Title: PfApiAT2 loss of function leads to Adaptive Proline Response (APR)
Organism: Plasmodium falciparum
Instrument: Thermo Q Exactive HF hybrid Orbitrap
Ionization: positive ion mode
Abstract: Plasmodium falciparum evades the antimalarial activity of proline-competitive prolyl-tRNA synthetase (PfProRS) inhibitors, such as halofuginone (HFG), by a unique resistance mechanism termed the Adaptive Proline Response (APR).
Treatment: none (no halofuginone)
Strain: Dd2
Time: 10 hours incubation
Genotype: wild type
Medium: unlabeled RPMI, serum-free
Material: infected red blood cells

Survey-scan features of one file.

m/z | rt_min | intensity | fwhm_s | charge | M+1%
74.096 | 2.96 | 5.0e5 | 1 | - | -
74.352 | 2.98 | 1.5e6 | 1 | - | -
74.463 | 2.98 | 5.3e5 | 2 | - | -
700.136 | 2.99 | 3.0e5 | 14 | - | -
74.096 | 3.00 | 6.8e5 | 3 | - | -
72.460 | 3.00 | 4.1e5 | 2 | - | -
669.155 | 3.01 | 6.4e5 | 15 | - | -
74.463 | 3.01 | 5.4e5 | 3 | - | -
611.249 | 3.01 | 2.7e5 | 15 | 1 | 45
72.460 | 3.03 | 3.8e5 | 2 | - | -
118.065 | 3.04 | 6.7e5 | 8 | - | -
74.352 | 3.05 | 1.3e6 | 2 | - | -
113.035 | 3.07 | 7.5e5 | 2 | - | -
74.352 | 3.07 | 1.4e6 | 2 | - | -
74.463 | 3.07 | 5.0e5 | 3 | - | -
72.460 | 3.07 | 3.9e5 | 2 | - | -
74.574 | 3.07 | 3.7e5 | 8 | - | -
668.147 | 3.09 | 1.3e6 | 26 | - | -
699.207 | 3.09 | 5.5e5 | 20 | - | -
670.148 | 3.09 | 3.2e5 | 16 | - | -
686.176 | 3.09 | 3.2e5 | 10 | - | -
127.050 | 3.09 | 1.3e6 | 3 | - | -
108.081 | 3.09 | 8.4e5 | 9 | - | -
698.213 | 3.09 | 7.7e5 | 19 | - | -
118.065 | 3.11 | 6.4e5 | 2 | - | -
74.096 | 3.13 | 9.8e5 | 7 | - | -
632.170 | 3.13 | 2.0e6 | 25 | 1 | 47
674.134 | 3.13 | 1.3e6 | 13 | 1 | 42
667.139 | 3.13 | 1.0e6 | 22 | - | -
120.045 | 3.13 | 8.6e5 | 4 | - | -
685.173 | 3.13 | 7.2e5 | 11 | - | -
118.065 | 3.13 | 6.9e5 | 4 | - | -
74.463 | 3.13 | 4.3e5 | 4 | - | -
616.228 | 3.13 | 3.7e5 | 10 | - | -
616.217 | 3.14 | 3.0e5 | 6 | - | -
74.096 | 3.16 | 9.5e5 | 2 | - | -
108.081 | 3.16 | 9.0e5 | 2 | - | -
631.161 | 3.17 | 3.3e5 | 21 | - | -
127.050 | 3.17 | 3.0e6 | 7 | 1 | 7
214.085 | 3.18 | 3.3e5 | 2 | - | -
74.096 | 3.19 | 1.1e6 | 2 | - | -
186.213 | 3.19 | 2.9e5 | 7 | - | -
120.045 | 3.19 | 9.9e5 | 8 | - | -
267.097 | 3.20 | 1.5e6 | 12 | 1 | 14
192.051 | 3.22 | 2.9e6 | 13 | - | -
108.081 | 3.22 | 1.1e6 | 4 | - | -
74.096 | 3.22 | 1.1e6 | 2 | - | -
186.214 | 3.22 | 2.9e5 | 6 | - | -
127.050 | 3.24 | 1.7e6 | 2 | - | -
377.045 | 3.27 | 2.8e5 | 14 | - | -
118.065 | 3.27 | 7.0e5 | 8 | - | -
666.131 | 3.27 | 4.2e5 | 20 | - | -
74.352 | 3.28 | 4.1e5 | 6 | - | -
185.115 | 3.28 | 4.1e5 | 1 | - | -
127.050 | 3.30 | 8.0e5 | 2 | - | -
120.045 | 3.32 | 3.8e5 | 23 | - | -
356.066 | 3.33 | 1.5e6 | 20 | 1 | 13
220.118 | 3.33 | 1.2e6 | 16 | - | -
118.065 | 3.33 | 6.8e5 | 5 | - | -
127.050 | 3.34 | 7.3e5 | 16 | - | -
186.213 | 3.35 | 3.2e5 | 10 | - | -
245.076 | 3.35 | 1.2e6 | 13 | - | -
357.058 | 3.35 | 3.4e5 | 18 | - | -
347.123 | 3.36 | 1.1e6 | 16 | - | -
170.081 | 3.37 | 2.7e5 | 21 | - | -
212.164 | 3.39 | 1.1e6 | 21 | - | -
214.085 | 3.39 | 3.4e5 | 3 | - | -
152.070 | 3.39 | 2.8e5 | 21 | - | -
123.081 | 3.42 | 3.9e5 | 43 | - | -
687.171 | 3.42 | 3.3e5 | 13 | - | -
186.213 | 3.43 | 3.4e5 | 10 | - | -
74.096 | 3.43 | 1.4e6 | 19 | - | -
685.173 | 3.46 | 9.6e5 | 13 | 1 | 40
118.065 | 3.46 | 6.9e5 | 3 | - | -
144.065 | 3.47 | 6.3e5 | 17 | 1 | 10
114.092 | 3.47 | 2.3e6 | 6 | - | -
108.081 | 3.47 | 1.5e6 | 5 | - | -
339.289 | 3.48 | 3.7e5 | 7 | - | -
612.555 | 3.48 | 3.0e5 | 4 | 1 | 36
638.571 | 3.48 | 2.8e5 | 8 | 1 | 58
108.081 | 3.49 | 1.5e6 | 1 | - | -
80.948 | 3.52 | 2.9e5 | 22 | - | -
186.232 | 3.53 | 2.8e5 | 11 | - | -
80.049 | 3.53 | 4.3e5 | 2 | - | -
250.987 | 3.54 | 1.8e6 | 59 | - | -
124.087 | 3.55 | 1.9e6 | 2 | - | -
186.213 | 3.56 | 4.6e5 | 11 | - | -
108.081 | 3.58 | 1.8e6 | 3 | - | -
114.092 | 3.59 | 2.4e6 | 7 | - | -
208.064 | 3.59 | 1.0e6 | 16 | - | -
124.087 | 3.59 | 1.9e6 | 1 | - | -
186.228 | 3.59 | 3.3e5 | 6 | - | -
124.087 | 3.63 | 1.9e6 | 2 | - | -
74.096 | 3.64 | 1.3e6 | 2 | - | -
714.152 | 3.64 | 3.4e5 | 12 | - | -
678.175 | 3.64 | 2.5e6 | 12 | 1 | 39
108.081 | 3.64 | 2.0e6 | 2 | - | -
731.179 | 3.64 | 1.4e6 | 14 | 1 | 44
138.055 | 3.64 | 6.0e5 | 22 | - | -
265.003 | 3.65 | 7.0e5 | 56 | - | -
123.081 | 3.65 | 4.3e5 | 11 | 1 | 10
274.176 | 3.65 | 3.6e5 | 26 | - | -
187.218 | 3.65 | 2.8e5 | 2 | - | -
113.035 | 3.68 | 9.3e5 | 13 | - | -
186.215 | 3.68 | 4.8e5 | 3 | - | -
124.087 | 3.70 | 3.0e6 | 4 | - | -
108.081 | 3.72 | 1.9e6 | 2 | - | -
123.056 | 3.72 | 8.8e5 | 2 | - | -
124.087 | 3.73 | 3.3e6 | 2 | - | -
654.150 | 3.76 | 3.2e5 | 2 | - | -
186.213 | 3.76 | 6.3e5 | 11 | - | -
108.081 | 3.76 | 2.0e6 | 3 | - | -
118.065 | 3.77 | 7.6e5 | 20 | - | -
104.107 | 3.77 | 3.5e5 | 8 | - | -
100.076 | 3.79 | 3.1e5 | 28 | - | -
760.583 | 3.79 | 3.1e5 | 1 | - | -
187.218 | 3.79 | 2.9e5 | 2 | - | -
108.081 | 3.80 | 1.9e6 | 2 | - | -
130.159 | 3.80 | 2.6e6 | 17 | - | -
214.085 | 3.80 | 4.1e5 | 7 | - | -
123.056 | 3.82 | 2.5e6 | 14 | - | -
170.081 | 3.82 | 6.2e5 | 15 | 1 | 12
334.331 | 3.82 | 3.6e5 | 3 | - | -
123.081 | 3.83 | 3.8e5 | 25 | - | -
80.948 | 3.84 | 4.5e5 | 21 | - | -
186.218 | 3.85 | 1.6e6 | 6 | - | -
186.213 | 3.86 | 7.0e5 | 7 | - | -
118.065 | 3.86 | 6.6e5 | 2 | - | -
74.096 | 3.88 | 1.1e6 | 2 | - | -
334.331 | 3.89 | 3.4e5 | 3 | - | -
118.065 | 3.89 | 7.7e5 | 2 | - | -
187.218 | 3.89 | 3.8e5 | 5 | - | -
717.200 | 3.91 | 1.3e6 | 10 | - | -
186.214 | 3.91 | 8.2e5 | 9 | - | -
108.081 | 3.91 | 2.4e6 | 2 | - | -
666.203 | 3.92 | 3.7e5 | 9 | - | -
699.164 | 3.92 | 3.3e5 | 9 | - | -
89.060 | 3.92 | 3.0e5 | 6 | - | -
74.096 | 3.93 | 1.6e6 | 5 | 1 | 6
80.049 | 3.93 | 1.0e6 | 5 | - | -
186.213 | 3.93 | 7.6e5 | 2 | - | -
719.198 | 3.93 | 4.4e5 | 11 | 1 | 45
664.197 | 3.94 | 3.5e6 | 11 | 1 | 40
718.203 | 3.94 | 5.7e5 | 10 | - | -
700.171 | 3.94 | 4.1e5 | 10 | - | -
151.096 | 3.96 | 1.3e6 | 16 | - | -
186.213 | 3.96 | 8.0e5 | 3 | - | -
619.158 | 3.96 | 7.3e5 | 11 | - | -
186.228 | 3.96 | 6.7e5 | 11 | - | -
74.096 | 3.98 | 1.4e6 | 2 | - | -
618.155 | 3.99 | 1.8e6 | 9 | - | -
186.213 | 3.99 | 8.0e5 | 5 | - | -
194.067 | 3.99 | 2.4e6 | 19 | - | -
671.156 | 3.99 | 3.7e5 | 6 | 1 | 42
108.081 | 4.00 | 2.2e6 | 2 | - | -
654.131 | 4.00 | 1.0e6 | 9 | 1 | 40
118.065 | 4.02 | 8.4e5 | 7 | - | -
334.331 | 4.02 | 5.3e5 | 9 | 1 | 21
339.288 | 4.02 | 3.9e5 | 4 | - | -
638.570 | 4.02 | 2.7e5 | 2 | - | -
89.060 | 4.02 | 2.8e5 | 8 | - | -
118.065 | 4.04 | 8.3e5 | 7 | - | -
334.326 | 4.04 | 3.8e5 | 5 | - | -
664.161 | 4.04 | 3.7e5 | 7 | - | -
214.079 | 4.05 | 2.7e5 | 6 | - | -
74.096 | 4.05 | 1.4e6 | 4 | - | -
108.081 | 4.09 | 3.0e6 | 7 | - | -
74.096 | 4.09 | 1.6e6 | 4 | - | -
187.218 | 4.09 | 5.1e5 | 5 | - | -
104.107 | 4.10 | 3.1e5 | 14 | - | -
139.050 | 4.11 | 3.0e5 | 10 | - | -
187.218 | 4.11 | 4.2e5 | 1 | - | -
186.213 | 4.12 | 1.0e6 | 9 | - | -
186.213 | 4.14 | 1.1e6 | 9 | - | -
214.079 | 4.14 | 2.9e5 | 12 | - | -
74.096 | 4.14 | 1.5e6 | 2 | - | -
187.218 | 4.14 | 4.9e5 | 2 | - | -
80.948 | 4.14 | 4.2e5 | 15 | - | -
214.180 | 4.17 | 5.3e5 | 16 | 1 | 16
650.181 | 4.18 | 2.9e6 | 5 | - | -
703.184 | 4.18 | 8.7e5 | 5 | 1 | 49
652.186 | 4.18 | 3.3e5 | 4 | - | -
685.148 | 4.18 | 3.0e5 | 4 | - | -
187.218 | 4.18 | 4.9e5 | 2 | - | -
74.096 | 4.19 | 1.6e6 | 2 | - | -
334.326 | 4.19 | 4.5e5 | 3 | - | -
686.158 | 4.19 | 3.5e5 | 5 | - | -
651.184 | 4.20 | 1.2e6 | 6 | - | -
705.181 | 4.20 | 3.3e5 | 6 | 1 | 45
187.218 | 4.20 | 5.6e5 | 2 | - | -
648.164 | 4.20 | 3.3e5 | 8 | - | -
74.096 | 4.24 | 1.8e6 | 2 | - | -
187.218 | 4.25 | 5.6e5 | 2 | - | -
74.096 | 4.26 | 1.7e6 | 1 | - | -
108.081 | 4.28 | 3.4e6 | 10 | - | -
186.213 | 4.28 | 1.5e6 | 11 | - | -
298.096 | 4.28 | 1.2e6 | 13 | - | -
74.096 | 4.29 | 1.8e6 | 4 | - | -
83.060 | 4.29 | 3.2e5 | 9 | - | -
653.142 | 4.30 | 3.1e5 | 9 | - | -
651.145 | 4.30 | 1.0e6 | 11 | - | -
334.283 | 4.30 | 3.0e5 | 24 | - | -
187.218 | 4.31 | 6.1e5 | 3 | - | -
618.181 | 4.31 | 6.0e5 | 20 | - | -
80.948 | 4.31 | 5.4e5 | 11 | - | -
217.104 | 4.31 | 5.0e5 | 12 | - | -
108.081 | 4.31 | 3.5e6 | 3 | - | -
669.179 | 4.31 | 1.6e6 | 23 | 1 | 43
672.179 | 4.31 | 2.8e5 | 18 | - | -
314.091 | 4.33 | 1.4e6 | 13 | - | -
652.151 | 4.33 | 8.9e5 | 18 | - | -
671.176 | 4.33 | 6.5e5 | 19 | - | -
334.326 | 4.33 | 5.3e5 | 2 | - | -
654.148 | 4.33 | 3.4e5 | 10 | - | -
614.180 | 4.34 | 4.1e5 | 20 | 1 | 42
89.060 | 4.34 | 3.2e5 | 14 | - | -
195.123 | 4.34 | 2.8e6 | 14 | 1 | 10
80.948 | 4.34 | 4.8e5 | 2 | - | -
338.341 | 4.35 | 1.2e6 | 4 | - | -
339.288 | 4.35 | 3.7e5 | 2 | - | -
697.209 | 4.35 | 3.0e5 | 16 | 1 | 54
334.283 | 4.35 | 2.9e5 | 2 | - | -
214.079 | 4.38 | 3.0e5 | 11 | - | -
215.088 | 4.38 | 3.0e5 | 77 | - | -
213.087 | 4.39 | 3.0e5 | 8 | - | -
74.096 | 4.40 | 2.0e6 | 5 | - | -
124.087 | 4.42 | 3.4e6 | 2 | - | -
153.040 | 4.42 | 5.3e5 | 14 | - | -
83.576 | 4.42 | 3.7e5 | 14 | - | -
131.162 | 4.43 | 8.8e5 | 24 | - | -
339.118 | 4.43 | 7.7e5 | 3 | 1 | 24
206.081 | 4.43 | 3.9e5 | 4 | - | -
186.235 | 4.45 | 3.9e5 | 8 | - | -
186.237 | 4.45 | 3.8e5 | 3 | - | -
550.628 | 4.45 | 2.9e5 | 12 | - | -
124.087 | 4.45 | 3.0e6 | 14 | - | -
74.096 | 4.45 | 2.1e6 | 4 | - | -
187.218 | 4.46 | 8.9e5 | 6 | - | -
186.213 | 4.47 | 1.8e6 | 8 | - | -
102.128 | 4.47 | 4.8e5 | 10 | - | -
334.337 | 4.47 | 4.5e5 | 4 | - | -
353.047 | 4.48 | 4.5e5 | 10 | - | -
214.079 | 4.48 | 3.4e5 | 13 | - | -
159.030 | 4.49 | 5.6e5 | 49 | - | -
214.081 | 4.49 | 3.3e5 | 6 | - | -
74.096 | 4.49 | 1.9e6 | 2 | - | -
187.218 | 4.49 | 9.1e5 | 1 | - | -
335.334 | 4.49 | 2.8e5 | 5 | - | -
217.088 | 4.50 | 3.2e5 | 31 | - | -
74.096 | 4.53 | 2.2e6 | 2 | - | -
141.000 | 4.53 | 2.3e6 | 176 | - | -
160.023 | 4.53 | 4.6e5 | 32 | - | -
86.096 | 4.53 | 4.0e5 | 10 | - | -
216.096 | 4.53 | 2.9e5 | 11 | - | -
109.084 | 4.53 | 3.9e5 | 29 | - | -
74.096 | 4.54 | 2.0e6 | 2 | - | -
284.347 | 4.54 | 3.3e5 | 2 | - | -
214.081 | 4.55 | 3.7e5 | 3 | - | -
104.107 | 4.55 | 3.4e5 | 1 | - | -
118.065 | 4.57 | 1.4e6 | 47 | - | -
186.213 | 4.57 | 2.7e6 | 6 | - | -
187.218 | 4.57 | 1.1e6 | 5 | - | -
336.052 | 4.57 | 3.8e5 | 3 | - | -
83.060 | 4.57 | 3.6e5 | 27 | - | -
187.218 | 4.59 | 1.2e6 | 1 | - | -
190.071 | 4.60 | 1.3e6 | 9 | - | -
334.283 | 4.60 | 7.2e5 | 10 | - | -
139.050 | 4.60 | 7.2e5 | 8 | - | -
334.277 | 4.60 | 4.3e5 | 3 | - | -
148.060 | 4.60 | 3.5e5 | 11 | - | -
74.096 | 4.60 | 2.2e6 | 3 | - | -
212.074 | 4.60 | 3.6e5 | 6 | - | -
334.271 | 4.60 | 2.9e5 | 3 | - | -
74.096 | 4.62 | 2.3e6 | 3 | - | -
130.050 | 4.62 | 2.0e6 | 11 | - | -
220.081 | 4.62 | 1.3e6 | 9 | 1 | 13
338.341 | 4.62 | 1.3e6 | 3 | - | -
172.060 | 4.62 | 6.2e5 | 9 | - | -
86.095 | 4.62 | 6.2e5 | 3 | - | -
170.154 | 4.63 | 2.9e5 | 21 | - | -
186.215 | 4.64 | 2.3e6 | 5 | - | -
186.213 | 4.65 | 3.4e6 | 7 | - | -
362.341 | 4.65 | 1.1e6 | 3 | 1 | 24
340.047 | 4.65 | 8.0e5 | 2 | - | -
350.305 | 4.65 | 7.9e5 | 12 | - | -
338.049 | 4.65 | 7.3e5 | 6 | - | -
446.053 | 4.65 | 6.1e5 | 6 | - | -
86.095 | 4.65 | 5.9e5 | 1 | - | -
448.050 | 4.65 | 5.1e5 | 4 | - | -
284.347 | 4.65 | 4.2e5 | 5 | - | -
342.043 | 4.65 | 4.2e5 | 7 | - | -
711.067 | 4.65 | 3.9e5 | 4 | - | -
348.325 | 4.65 | 3.4e5 | 6 | - | -
298.346 | 4.65 | 3.2e5 | 9 | - | -
333.618 | 4.65 | 3.0e5 | 10 | - | -
158.096 | 4.65 | 2.8e5 | 3 | - | -
214.100 | 4.66 | 3.3e5 | 2 | - | -
83.576 | 4.67 | 1.2e6 | 10 | - | -
242.284 | 4.67 | 7.6e5 | 3 | - | -
335.330 | 4.67 | 5.9e5 | 5 | - | -
599.503 | 4.67 | 5.6e5 | 4 | 1 | 47
182.081 | 4.67 | 3.3e5 | 6 | - | -
83.827 | 4.67 | 3.0e5 | 9 | - | -
124.087 | 4.67 | 1.7e6 | 10 | - | -
601.518 | 4.67 | 8.0e5 | 4 | 1 | 52
270.315 | 4.67 | 6.4e5 | 6 | - | -
339.288 | 4.68 | 7.0e5 | 1 | - | -
313.273 | 4.68 | 6.0e5 | 2 | - | -
360.362 | 4.69 | 6.8e5 | 3 | 1 | 36
603.533 | 4.69 | 4.9e5 | 4 | 1 | 51
216.096 | 4.69 | 3.6e5 | 8 | - | -
337.320 | 4.70 | 9.8e5 | 6 | - | -
186.202 | 4.70 | 3.3e5 | 5 | - | -
286.273 | 4.70 | 3.0e5 | 12 | - | -
186.238 | 4.70 | 4.6e5 | 3 | - | -
187.218 | 4.72 | 1.5e6 | 9 | - | -
339.345 | 4.72 | 4.2e5 | 1 | - | -
760.582 | 4.72 | 4.1e5 | 5 | - | -
359.305 | 4.72 | 3.1e5 | 6 | - | -
330.300 | 4.73 | 8.9e5 | 7 | 1 | 32
348.289 | 4.73 | 1.4e6 | 7 | 1 | 35
304.299 | 4.73 | 9.7e5 | 3 | 1 | 32
142.159 | 4.73 | 4.7e5 | 6 | - | -
272.294 | 4.73 | 3.2e5 | 4 | - | -
186.215 | 4.74 | 3.6e6 | 4 | - | -
368.424 | 4.74 | 5.2e5 | 9 | - | -
200.237 | 4.74 | 3.7e5 | 6 | - | -
713.064 | 4.74 | 3.3e5 | 2 | - | -
407.412 | 4.74 | 2.8e6 | 6 | 1 | 26
187.219 | 4.74 | 2.0e6 | 5 | - | -
107.070 | 4.74 | 4.1e5 | 20 | - | -
74.096 | 4.76 | 3.1e6 | 5 | - | -
409.409 | 4.76 | 7.6e5 | 6 | - | -
86.096 | 4.77 | 9.7e5 | 5 | - | -
185.934 | 4.77 | 5.4e5 | 6 | - | -
186.512 | 4.77 | 5.4e5 | 6 | - | -
244.263 | 4.77 | 1.0e6 | 6 | - | -
128.143 | 4.77 | 6.4e5 | 6 | - | -
312.362 | 4.77 | 3.4e5 | 3 | - | -
230.247 | 4.78 | 5.4e5 | 7 | - | -
88.039 | 4.78 | 2.3e6 | 2 | - | -
316.320 | 4.79 | 3.5e6 | 6 | 1 | 23
377.145 | 4.79 | 6.8e5 | 8 | - | -
290.296 | 4.79 | 3.3e5 | 5 | - | -
74.024 | 4.80 | 9.1e5 | 2 | - | -
218.211 | 4.80 | 6.0e5 | 6 | - | -
338.341 | 4.81 | 1.3e6 | 5 | - | -
104.107 | 4.81 | 4.1e5 | 4 | - | -
131.045 | 4.81 | 1.6e6 | 3 | - | -
228.268 | 4.81 | 1.2e6 | 8 | 1 | 17
200.201 | 4.81 | 1.1e6 | 6 | - | -
239.149 | 4.81 | 1.0e6 | 10 | - | -
446.053 | 4.81 | 5.8e5 | 4 | - | -
444.056 | 4.81 | 5.6e5 | 5 | - | -
367.237 | 4.81 | 4.7e5 | 2 | 1 | 23
71.081 | 4.81 | 4.0e5 | 5 | - | -
381.253 | 4.81 | 3.6e5 | 3 | 1 | 27
499.056 | 4.81 | 3.5e5 | 1 | - | -
713.064 | 4.81 | 3.1e5 | 3 | - | -
144.174 | 4.81 | 2.9e5 | 8 | - | -
74.024 | 4.82 | 1.3e6 | 2 | - | -
199.032 | 4.84 | 2.1e6 | 4 | 1 | 6
230.140 | 4.84 | 2.0e6 | 13 | 1 | 14
131.045 | 4.84 | 1.7e6 | 1 | 1 | 4
651.145 | 4.84 | 4.1e5 | 6 | - | -
261.130 | 4.84 | 4.1e5 | 10 | - | -
274.274 | 4.84 | 3.4e5 | 5 | - | -
299.313 | 4.84 | 3.3e5 | 9 | - | -
123.081 | 4.84 | 2.8e5 | 13 | - | -
144.982 | 4.84 | 2.0e6 | 6 | - | -
74.024 | 4.84 | 1.9e6 | 2 | - | -
146.980 | 4.84 | 8.6e5 | 4 | - | -
80.948 | 4.84 | 5.6e5 | 16 | - | -
138.043 | 4.85 | 8.8e5 | 1 | - | -
119.035 | 4.86 | 4.4e5 | 1 | - | -
151.058 | 4.86 | 7.5e5 | 6 | - | -
298.310 | 4.87 | 1.6e6 | 9 | - | -
158.096 | 4.87 | 8.6e5 | 3 | 1 | 12
338.050 | 4.87 | 6.8e5 | 15 | - | -
333.201 | 4.87 | 3.5e5 | 3 | 1 | 22
144.138 | 4.87 | 3.4e5 | 12 | - | -
198.097 | 4.88 | 3.0e5 | 5 | - | -
203.052 | 4.88 | 2.8e5 | 7 | - | -
119.036 | 4.90 | 1.2e6 | 2 | - | -
110.035 | 4.90 | 8.0e5 | 8 | - | -
159.027 | 4.91 | 1.9e6 | 7 | 1 | 8
175.071 | 4.91 | 1.1e6 | 11 | - | -
146.154 | 4.91 | 8.1e5 | 12 | - | -
83.060 | 4.91 | 5.7e5 | 12 | - | -
182.104 | 4.91 | 4.9e5 | 7 | - | -
75.100 | 4.91 | 3.9e5 | 12 | - | -
119.036 | 4.91 | 1.3e6 | 5 | - | -
165.113 | 4.91 | 1.0e6 | 12 | - | -
300.326 | 4.91 | 3.5e5 | 10 | - | -
273.084 | 4.91 | 2.8e5 | 5 | - | -
189.087 | 4.92 | 3.4e5 | 10 | - | -
137.051 | 4.93 | 2.2e6 | 8 | - | -
137.054 | 4.93 | 5.5e5 | 5 | - | -
138.042 | 4.95 | 3.5e6 | 2 | - | -
336.052 | 4.95 | 4.1e5 | 15 | - | -
